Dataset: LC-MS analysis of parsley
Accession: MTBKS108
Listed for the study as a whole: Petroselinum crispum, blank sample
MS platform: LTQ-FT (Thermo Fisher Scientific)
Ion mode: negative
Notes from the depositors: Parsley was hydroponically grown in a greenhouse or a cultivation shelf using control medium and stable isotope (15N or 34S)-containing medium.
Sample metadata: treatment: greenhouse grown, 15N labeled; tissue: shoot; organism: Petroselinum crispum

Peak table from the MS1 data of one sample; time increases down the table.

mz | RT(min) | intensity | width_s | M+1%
604.881 | 9.59 | 2.5e4 | 48 | -
614.901 | 9.63 | 3.2e4 | 37 | -
586.906 | 9.63 | 2.0e4 | 40 | -
630.878 | 9.66 | 8.0e4 | 45 | 52
744.859 | 9.66 | 3.3e4 | 44 | -
746.856 | 9.66 | 2.9e4 | 37 | 58
616.898 | 9.66 | 2.3e4 | 39 | 58
874.817 | 9.66 | 2.2e4 | 43 | -
520.893 | 9.66 | 2.0e4 | 45 | -
745.860 | 9.69 | 3.1e4 | 39 | -
603.884 | 9.69 | 3.0e4 | 45 | 18
763.834 | 9.69 | 1.9e4 | 43 | -
615.902 | 9.72 | 1.9e4 | 42 | -
472.925 | 9.72 | 1.8e4 | 46 | -
388.937 | 9.76 | 6.9e4 | 44 | 21
602.883 | 9.79 | 5.2e4 | 48 | -
989.799 | 9.79 | 1.7e4 | 37 | -
274.957 | 9.82 | 9.8e4 | 43 | 6
875.818 | 9.82 | 2.3e4 | 41 | -
761.837 | 9.85 | 4.7e4 | 41 | -
990.798 | 9.85 | 1.9e4 | 37 | -
289.938 | 9.89 | 2.6e4 | 43 | 23
581.594 | 9.89 | 2.0e4 | 20 | -
526.205 | 9.89 | 2.0e4 | 14 | -
650.014 | 9.89 | 1.7e4 | 14 | -
891.795 | 9.92 | 2.8e4 | 30 | 87
732.841 | 9.92 | 1.9e4 | 45 | -
646.855 | 9.95 | 9.4e4 | 43 | 43
618.861 | 9.95 | 8.5e4 | 43 | 39
273.960 | 9.95 | 8.4e4 | 43 | -
762.833 | 9.95 | 4.0e4 | 41 | -
634.838 | 9.95 | 3.3e4 | 26 | 37
876.815 | 9.95 | 2.7e4 | 39 | -
564.831 | 9.95 | 2.2e4 | 23 | -
273.963 | 9.95 | 1.7e4 | 41 | -
776.813 | 9.99 | 9.0e4 | 30 | 46
304.914 | 9.99 | 7.9e4 | 32 | -
434.873 | 9.99 | 4.6e4 | 26 | -
290.935 | 9.99 | 2.7e4 | 48 | -
906.772 | 9.99 | 2.3e4 | 28 | 73
662.833 | 10.02 | 9.9e4 | 28 | 25
760.836 | 10.02 | 6.1e4 | 45 | -
792.791 | 10.02 | 4.6e4 | 26 | 42
890.794 | 10.02 | 3.0e4 | 32 | -
581.615 | 10.02 | 2.1e4 | 14 | -
526.224 | 10.02 | 1.9e4 | 16 | -
1021.753 | 10.02 | 1.7e4 | 20 | 100
1005.776 | 10.02 | 1.7e4 | 36 | 74
678.811 | 10.06 | 3.8e4 | 26 | -
700.716 | 10.75 | 5.4e4 | 17 | 8
784.677 | 10.75 | 5.1e4 | 17 | 20
888.608 | 10.75 | 4.2e4 | 15 | 13
636.725 | 10.75 | 2.9e4 | 15 | -
1036.561 | 10.75 | 2.5e4 | 15 | 25
448.832 | 10.75 | 2.5e4 | 21 | -
552.763 | 10.75 | 2.1e4 | 15 | -
835.644 | 10.75 | 2.0e4 | 15 | -
877.624 | 10.75 | 1.8e4 | 12 | 53
1052.536 | 10.80 | 9.7e4 | 12 | 31
1138.495 | 10.80 | 6.7e4 | 12 | 21
759.669 | 10.80 | 6.7e4 | 12 | 66
1136.497 | 10.80 | 6.5e4 | 12 | -
843.631 | 10.80 | 5.3e4 | 12 | 62
616.754 | 10.80 | 5.0e4 | 17 | -
868.638 | 10.80 | 4.9e4 | 15 | 18
675.708 | 10.80 | 4.7e4 | 12 | -
952.600 | 10.80 | 4.2e4 | 15 | 16
758.670 | 10.80 | 4.2e4 | 12 | -
674.709 | 10.80 | 4.2e4 | 15 | -
927.592 | 10.80 | 4.2e4 | 12 | 90
804.647 | 10.80 | 4.0e4 | 15 | -
532.793 | 10.80 | 4.0e4 | 17 | -
1222.456 | 10.80 | 3.9e4 | 12 | 31
212.921 | 10.80 | 3.5e4 | 10 | -
720.685 | 10.80 | 3.4e4 | 15 | -
1011.553 | 10.80 | 3.2e4 | 10 | -
1056.533 | 10.80 | 2.9e4 | 15 | 19
842.631 | 10.80 | 2.9e4 | 12 | -
1220.458 | 10.80 | 2.7e4 | 10 | 66
887.611 | 10.80 | 2.7e4 | 12 | -
1095.516 | 10.80 | 2.7e4 | 10 | 69
926.594 | 10.80 | 2.5e4 | 12 | -
709.701 | 10.80 | 2.3e4 | 12 | 35
803.650 | 10.80 | 2.1e4 | 15 | -
364.870 | 10.80 | 2.1e4 | 23 | -
961.586 | 10.80 | 2.0e4 | 12 | -
751.682 | 10.80 | 2.0e4 | 12 | 51
618.752 | 10.80 | 2.0e4 | 17 | -
1120.523 | 10.80 | 1.8e4 | 15 | 32
1390.380 | 10.80 | 1.8e4 | 7 | 73
792.664 | 10.80 | 1.8e4 | 10 | -
836.643 | 10.80 | 1.8e4 | 10 | -
834.644 | 10.80 | 1.7e4 | 10 | -
581.623 | 10.84 | 1.8e4 | 15 | -
890.568 | 10.88 | 7.4e4 | 7 | -
808.605 | 10.88 | 7.0e4 | 7 | -
724.643 | 10.88 | 6.7e4 | 7 | -
974.529 | 10.88 | 5.8e4 | 7 | -
976.528 | 10.88 | 5.5e4 | 7 | -
1060.489 | 10.88 | 4.4e4 | 7 | -
386.800 | 10.92 | 8.5e4 | 21 | -
812.563 | 10.92 | 7.7e4 | 16 | 24
898.521 | 10.92 | 4.8e4 | 7 | -
986.443 | 10.92 | 3.5e4 | 16 | 30
388.798 | 10.92 | 2.4e4 | 16 | -
1072.402 | 10.92 | 2.3e4 | 14 | -
684.641 | 10.92 | 1.8e4 | 7 | -
729.601 | 10.92 | 1.7e4 | 16 | -
562.677 | 10.95 | 5.0e4 | 16 | -
818.519 | 10.95 | 4.7e4 | 14 | -
348.845 | 10.95 | 4.2e4 | 19 | -
902.481 | 10.95 | 4.0e4 | 14 | 25
1070.404 | 10.95 | 2.0e4 | 14 | -
524.722 | 10.95 | 2.0e4 | 14 | -
687.620 | 10.95 | 1.8e4 | 14 | -
490.724 | 10.99 | 8.4e4 | 9 | -
574.686 | 10.99 | 7.9e4 | 12 | -
542.686 | 10.99 | 7.6e4 | 9 | -
438.762 | 10.99 | 6.9e4 | 14 | -
316.845 | 10.99 | 6.7e4 | 9 | -
626.647 | 10.99 | 6.5e4 | 9 | -
522.724 | 10.99 | 6.4e4 | 14 | -
400.806 | 10.99 | 5.8e4 | 14 | -
696.602 | 10.99 | 5.2e4 | 14 | -
612.642 | 10.99 | 4.6e4 | 14 | -
664.603 | 10.99 | 4.2e4 | 9 | -
716.565 | 10.99 | 4.0e4 | 9 | -
824.475 | 10.99 | 3.9e4 | 18 | -
452.768 | 10.99 | 3.7e4 | 9 | -
354.801 | 10.99 | 3.7e4 | 14 | -
826.472 | 10.99 | 3.6e4 | 9 | -
698.599 | 10.99 | 3.3e4 | 14 | -
406.763 | 10.99 | 3.2e4 | 9 | -
830.432 | 10.99 | 3.1e4 | 9 | -
994.397 | 10.99 | 3.1e4 | 12 | -
786.519 | 10.99 | 3.0e4 | 9 | -
832.428 | 10.99 | 2.8e4 | 9 | -
232.884 | 10.99 | 2.8e4 | 9 | -
628.644 | 10.99 | 2.7e4 | 9 | -
576.683 | 10.99 | 2.7e4 | 9 | -
910.435 | 10.99 | 2.6e4 | 9 | -
614.639 | 10.99 | 2.6e4 | 12 | -
908.437 | 10.99 | 2.6e4 | 9 | -
748.564 | 10.99 | 2.6e4 | 9 | -
702.559 | 10.99 | 2.4e4 | 9 | -
666.600 | 10.99 | 2.4e4 | 9 | -
718.562 | 10.99 | 2.2e4 | 9 | -
658.647 | 10.99 | 2.2e4 | 14 | -
788.516 | 10.99 | 2.1e4 | 9 | -
656.553 | 10.99 | 2.0e4 | 9 | -
1078.358 | 10.99 | 2.0e4 | 12 | -
650.597 | 10.99 | 2.0e4 | 14 | -
544.684 | 10.99 | 2.0e4 | 9 | -
528.680 | 10.99 | 1.9e4 | 9 | -
392.757 | 10.99 | 1.9e4 | 14 | -
754.521 | 10.99 | 1.9e4 | 9 | -
492.722 | 10.99 | 1.9e4 | 9 | -
308.795 | 10.99 | 1.9e4 | 14 | -
580.642 | 10.99 | 1.9e4 | 9 | -
800.526 | 10.99 | 1.7e4 | 9 | -
710.608 | 10.99 | 1.7e4 | 9 | -
646.638 | 11.03 | 5.7e4 | 16 | -
264.883 | 11.03 | 4.8e4 | 19 | -
734.557 | 11.03 | 4.8e4 | 14 | 29
820.517 | 11.03 | 3.8e4 | 14 | -
476.718 | 11.03 | 3.4e4 | 14 | -
988.441 | 11.03 | 2.7e4 | 16 | -
1076.360 | 11.03 | 2.2e4 | 12 | -
740.513 | 11.03 | 1.7e4 | 9 | -
728.601 | 11.07 | 9.7e4 | 16 | -
302.839 | 11.07 | 6.2e4 | 21 | -
896.524 | 11.07 | 6.0e4 | 9 | 30
814.561 | 11.07 | 5.9e4 | 16 | -
730.599 | 11.07 | 5.5e4 | 16 | -
1156.363 | 11.07 | 2.0e4 | 14 | -
726.622 | 11.07 | 1.9e4 | 7 | -
768.603 | 11.07 | 1.9e4 | 9 | -
855.543 | 11.07 | 1.7e4 | 14 | -
890.568 | 11.11 | 8.3e4 | 11 | 23
724.643 | 11.11 | 7.9e4 | 11 | -
974.529 | 11.11 | 7.0e4 | 11 | 27
556.721 | 11.11 | 5.9e4 | 11 | -
472.760 | 11.11 | 3.6e4 | 21 | -
681.663 | 11.11 | 2.1e4 | 7 | -
894.562 | 11.11 | 2.1e4 | 18 | -
810.602 | 11.11 | 2.0e4 | 16 | -
726.640 | 11.11 | 1.8e4 | 23 | -
706.671 | 11.11 | 1.7e4 | 13 | -
790.633 | 11.11 | 1.7e4 | 11 | -
1228.412 | 11.15 | 3.0e4 | 11 | -
1226.413 | 11.15 | 2.5e4 | 11 | -
1312.374 | 11.15 | 1.9e4 | 11 | -
874.594 | 11.15 | 1.8e4 | 13 | -
761.647 | 11.15 | 1.7e4 | 9 | -
333.060 | 11.18 | 4.9e4 | 8 | -
604.998 | 11.18 | 4.1e4 | 11 | -
688.959 | 11.18 | 3.9e4 | 11 | -
581.624 | 11.18 | 3.1e4 | 13 | -
526.233 | 11.18 | 3.0e4 | 11 | -
650.049 | 11.18 | 2.7e4 | 13 | -
668.905 | 11.18 | 2.5e4 | 8 | -
584.944 | 11.18 | 2.3e4 | 11 | -
752.866 | 11.18 | 1.9e4 | 8 | -
836.827 | 11.18 | 1.9e4 | 8 | -
736.720 | 11.18 | 1.8e4 | 11 | -
259.023 | 11.18 | 1.7e4 | 11 | -
1052.535 | 11.21 | 9.1e4 | 25 | 28
700.715 | 11.21 | 4.5e4 | 22 | -
674.708 | 11.21 | 3.7e4 | 22 | -
884.707 | 11.21 | 3.3e4 | 11 | -
952.599 | 11.21 | 3.1e4 | 22 | -
510.907 | 11.21 | 3.1e4 | 11 | -
800.746 | 11.21 | 3.1e4 | 11 | -
594.868 | 11.21 | 3.0e4 | 13 | -
480.461 | 11.21 | 2.7e4 | 32 | -
842.630 | 11.21 | 2.6e4 | 25 | -
1056.533 | 11.21 | 2.5e4 | 27 | -
678.830 | 11.21 | 2.2e4 | 11 | -
716.785 | 11.21 | 2.2e4 | 11 | -
426.946 | 11.21 | 2.1e4 | 13 | -
968.668 | 11.21 | 2.1e4 | 11 | -
632.824 | 11.21 | 2.1e4 | 11 | -
448.831 | 11.21 | 2.1e4 | 25 | -
364.870 | 11.21 | 1.8e4 | 13 | -
1052.630 | 11.21 | 1.8e4 | 13 | -
1138.494 | 11.25 | 6.4e4 | 25 | 21
1136.496 | 11.25 | 5.0e4 | 25 | 44
758.669 | 11.25 | 5.0e4 | 20 | -
759.669 | 11.25 | 4.6e4 | 22 | 64
616.754 | 11.25 | 4.4e4 | 22 | -
888.608 | 11.25 | 4.2e4 | 25 | -
784.676 | 11.25 | 4.2e4 | 22 | 16
843.630 | 11.25 | 4.2e4 | 22 | 69
675.708 | 11.25 | 4.0e4 | 25 | 59
927.591 | 11.25 | 3.8e4 | 13 | 62
868.638 | 11.25 | 3.7e4 | 22 | -
972.570 | 11.25 | 3.7e4 | 27 | -
212.921 | 11.25 | 3.7e4 | 13 | -
581.605 | 11.25 | 3.5e4 | 39 | -
526.212 | 11.25 | 3.3e4 | 36 | -
1011.553 | 11.25 | 3.1e4 | 13 | 58
650.029 | 11.25 | 2.9e4 | 25 | -
1220.458 | 11.25 | 2.9e4 | 13 | 44
532.793 | 11.25 | 2.9e4 | 27 | -
613.917 | 11.25 | 2.6e4 | 27 | -
1036.560 | 11.25 | 2.5e4 | 16 | -
803.649 | 11.25 | 2.5e4 | 25 | -
1306.417 | 11.25 | 2.3e4 | 13 | -
870.635 | 11.25 | 2.3e4 | 16 | -
552.763 | 11.25 | 2.2e4 | 31 | -
1038.558 | 11.25 | 2.1e4 | 16 | -
954.597 | 11.25 | 2.0e4 | 16 | -
1096.512 | 11.25 | 2.0e4 | 11 | -
926.592 | 11.25 | 2.0e4 | 16 | -
702.712 | 11.25 | 1.9e4 | 18 | -
552.526 | 11.25 | 1.9e4 | 36 | -
618.752 | 11.25 | 1.7e4 | 25 | -
835.642 | 11.25 | 1.7e4 | 11 | -
804.645 | 11.29 | 4.4e4 | 27 | -
690.654 | 11.29 | 3.2e4 | 27 | -
1381.265 | 11.29 | 2.3e4 | 66 | -
609.066 | 11.29 | 2.3e4 | 12 | -
1004.572 | 11.29 | 1.7e4 | 25 | -
1057.514 | 11.29 | 1.7e4 | 18 | -
348.854 | 11.33 | 5.8e4 | 9 | -
526.218 | 11.33 | 3.7e4 | 27 | -
470.771 | 11.33 | 2.3e4 | 9 | -
1105.027 | 11.33 | 2.0e4 | 46 | -
516.777 | 11.37 | 1.0e5 | 14 | -
890.577 | 11.37 | 9.2e4 | 9 | -
432.815 | 11.37 | 8.8e4 | 9 | -
808.615 | 11.37 | 8.1e4 | 9 | 15
976.536 | 11.37 | 8.0e4 | 9 | 15
974.538 | 11.37 | 7.6e4 | 9 | -
892.575 | 11.37 | 7.5e4 | 9 | 13
1060.499 | 11.37 | 6.9e4 | 14 | -
1058.499 | 11.37 | 5.9e4 | 14 | 35
602.736 | 11.37 | 5.6e4 | 12 | -
686.697 | 11.37 | 5.4e4 | 9 | -
638.694 | 11.37 | 5.3e4 | 9 | -
212.921 | 11.37 | 4.8e4 | 22 | -
652.709 | 11.37 | 4.4e4 | 9 | -
1144.460 | 11.37 | 4.3e4 | 9 | 21
581.616 | 11.37 | 4.2e4 | 23 | -
1142.460 | 11.37 | 4.1e4 | 14 | -
518.775 | 11.37 | 3.9e4 | 9 | -
526.224 | 11.37 | 3.9e4 | 25 | -
650.037 | 11.37 | 3.7e4 | 18 | -
1180.416 | 11.37 | 3.4e4 | 9 | -
1182.416 | 11.37 | 3.3e4 | 12 | -
613.926 | 11.37 | 3.3e4 | 25 | -
846.612 | 11.37 | 3.3e4 | 12 | 55
736.671 | 11.37 | 3.2e4 | 12 | -
554.733 | 11.37 | 3.1e4 | 9 | -
690.665 | 11.37 | 3.1e4 | 14 | -
480.469 | 11.37 | 2.9e4 | 18 | -
264.893 | 11.37 | 2.8e4 | 12 | -
552.535 | 11.37 | 2.7e4 | 23 | -
640.692 | 11.37 | 2.7e4 | 9 | -
736.709 | 11.37 | 2.7e4 | 18 | -
762.651 | 11.37 | 2.6e4 | 14 | -
386.810 | 11.37 | 2.6e4 | 9 | -
1062.499 | 11.37 | 2.4e4 | 9 | -
930.572 | 11.37 | 2.3e4 | 20 | 83
434.814 | 11.37 | 2.2e4 | 9 | -
765.634 | 11.37 | 2.1e4 | 7 | -
805.631 | 11.37 | 2.1e4 | 12 | -
845.613 | 11.37 | 2.1e4 | 12 | -
763.650 | 11.37 | 2.1e4 | 12 | -
761.653 | 11.37 | 2.0e4 | 9 | -
790.642 | 11.37 | 1.8e4 | 9 | -
1014.533 | 11.37 | 1.8e4 | 20 | -
409.288 | 11.37 | 1.8e4 | 14 | -
719.673 | 11.37 | 1.7e4 | 12 | -
635.730 | 11.41 | 2.0e4 | 27 | -
720.684 | 11.45 | 3.9e4 | 27 | -
636.724 | 11.45 | 3.4e4 | 29 | -
633.732 | 11.45 | 2.5e4 | 29 | -
480.455 | 11.45 | 2.1e4 | 23 | -
850.048 | 11.45 | 1.8e4 | 25 | -
212.921 | 11.48 | 5.8e4 | 11 | -
212.921 | 11.48 | 5.2e4 | 9 | -
1044.503 | 11.48 | 4.8e4 | 11 | -
1042.505 | 11.48 | 4.5e4 | 9 | -
650.014 | 11.48 | 3.6e4 | 27 | -
878.579 | 11.48 | 3.4e4 | 11 | -
613.908 | 11.48 | 3.1e4 | 9 | -
690.642 | 11.48 | 2.6e4 | 25 | -
480.451 | 11.48 | 2.6e4 | 34 | -
736.684 | 11.48 | 2.5e4 | 20 | -
712.672 | 11.48 | 2.1e4 | 9 | -
719.690 | 11.48 | 1.8e4 | 27 | -
850.015 | 11.48 | 1.7e4 | 20 | -
876.580 | 11.52 | 9.6e4 | 11 | -
624.696 | 11.52 | 8.8e4 | 11 | -
874.582 | 11.52 | 8.8e4 | 9 | -
540.736 | 11.52 | 8.5e4 | 9 | -
370.815 | 11.52 | 8.4e4 | 9 | -
454.777 | 11.52 | 7.2e4 | 11 | -
960.541 | 11.52 | 6.7e4 | 11 | -
958.544 | 11.52 | 5.2e4 | 11 | 29
456.774 | 11.52 | 5.2e4 | 9 | -
794.616 | 11.52 | 4.6e4 | 9 | -
286.854 | 11.52 | 4.5e4 | 11 | -
698.629 | 11.52 | 4.2e4 | 9 | -
710.656 | 11.52 | 4.1e4 | 9 | -
696.631 | 11.52 | 4.1e4 | 9 | -
950.512 | 11.52 | 4.0e4 | 9 | -
780.592 | 11.52 | 3.8e4 | 9 | -
782.589 | 11.52 | 3.7e4 | 9 | -
962.539 | 11.52 | 3.5e4 | 9 | -
612.670 | 11.52 | 3.5e4 | 9 | -
626.694 | 11.52 | 3.4e4 | 9 | -
530.706 | 11.52 | 2.6e4 | 9 | -
542.733 | 11.52 | 2.6e4 | 9 | -
372.813 | 11.52 | 2.5e4 | 11 | -
948.515 | 11.52 | 2.4e4 | 9 | -
1046.501 | 11.52 | 2.3e4 | 9 | -
784.587 | 11.52 | 2.1e4 | 9 | -
802.705 | 11.52 | 1.8e4 | 9 | -
700.626 | 11.52 | 1.7e4 | 9 | -
526.233 | 11.52 | 1.7e4 | 18 | -
392.985 | 11.56 | 4.4e4 | 13 | -
581.584 | 11.56 | 4.2e4 | 34 | -
526.198 | 11.56 | 3.9e4 | 16 | -
650.004 | 11.56 | 3.7e4 | 23 | -
644.869 | 11.56 | 3.5e4 | 9 | -
690.629 | 11.56 | 3.0e4 | 9 | -
560.907 | 11.56 | 2.9e4 | 11 | -
225.062 | 11.56 | 2.9e4 | 13 | -
480.444 | 11.56 | 2.9e4 | 13 | -
476.946 | 11.56 | 2.7e4 | 9 | -
552.505 | 11.56 | 2.6e4 | 25 | -
309.023 | 11.56 | 2.6e4 | 13 | -
812.791 | 11.56 | 2.1e4 | 9 | -
1104.981 | 11.56 | 2.0e4 | 42 | -
550.878 | 11.56 | 1.8e4 | 9 | -
442.012 | 11.56 | 1.7e4 | 20 | -
225.062 | 11.59 | 4.9e4 | 15 | -
613.897 | 11.59 | 3.2e4 | 11 | -
526.187 | 11.59 | 2.1e4 | 29 | -
581.574 | 11.59 | 1.8e4 | 25 | -
526.206 | 11.63 | 4.0e4 | 22 | -
581.594 | 11.63 | 3.9e4 | 27 | -
552.515 | 11.63 | 2.4e4 | 27 | -
526.210 | 11.67 | 2.8e4 | 7 | -
215.033 | 11.67 | 1.9e4 | 11 | -
333.075 | 11.78 | 7.4e4 | 14 | 11
377.086 | 11.78 | 6.6e4 | 20 | 17
563.105 | 11.78 | 2.4e4 | 11 | -
519.094 | 11.78 | 2.1e4 | 9 | -
480.439 | 11.78 | 1.9e4 | 9 | -
147.056 | 11.78 | 1.7e4 | 16 | -
331.119 | 11.82 | 3.3e4 | 12 | -
479.182 | 11.82 | 3.3e4 | 12 | -
673.235 | 11.82 | 2.6e4 | 12 | -
526.194 | 11.82 | 2.6e4 | 11 | -
675.191 | 11.82 | 2.4e4 | 12 | -
613.891 | 11.82 | 2.0e4 | 16 | -
475.144 | 11.82 | 2.0e4 | 16 | -
